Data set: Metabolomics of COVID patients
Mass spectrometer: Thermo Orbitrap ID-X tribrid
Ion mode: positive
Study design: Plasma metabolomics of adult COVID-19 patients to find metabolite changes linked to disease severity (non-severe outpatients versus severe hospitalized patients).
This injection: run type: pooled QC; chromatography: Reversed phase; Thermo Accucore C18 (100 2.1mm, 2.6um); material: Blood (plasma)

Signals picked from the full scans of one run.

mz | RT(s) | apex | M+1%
367.991 | 816 | 2.8e5 | -
410.762 | 817 | 1.8e6 | -
371.264 | 817 | 1.6e6 | 13
105.040 | 818 | 9.8e5 | -
73.065 | 819 | 9.1e5 | 7
371.766 | 819 | 7.3e5 | 29
116.948 | 819 | 1.1e6 | -
120.979 | 820 | 2.0e6 | -
385.754 | 820 | 1.5e5 | -
411.263 | 820 | 8.8e5 | -
122.097 | 820 | 4.8e5 | -
235.049 | 820 | 2.1e5 | -
183.102 | 820 | 1.8e5 | -
403.274 | 821 | 2.8e5 | -
199.181 | 822 | 2.1e5 | -
783.572 | 822 | 2.0e5 | -
131.961 | 823 | 2.8e5 | -
86.956 | 824 | 2.5e5 | -
88.991 | 824 | 3.1e5 | -
118.964 | 826 | 8.8e5 | -
139.075 | 827 | 1.5e5 | -
73.065 | 828 | 8.9e5 | -
274.201 | 828 | 1.5e5 | -
427.084 | 830 | 2.5e5 | 78
116.948 | 832 | 1.1e6 | -
127.956 | 833 | 2.8e5 | -
223.094 | 834 | 4.2e5 | -
129.102 | 834 | 3.4e5 | -
102.009 | 835 | 1.6e6 | -
101.096 | 835 | 1.1e6 | -
86.956 | 836 | 2.4e5 | -
690.158 | 836 | 1.6e5 | -
106.964 | 837 | 1.3e6 | -
88.953 | 837 | 8.0e5 | -
86.993 | 837 | 2.3e5 | -
354.064 | 837 | 3.9e5 | -
119.055 | 837 | 2.0e5 | -
345.076 | 838 | 3.1e5 | -
399.765 | 838 | 1.9e5 | -
164.929 | 838 | 1.6e5 | -
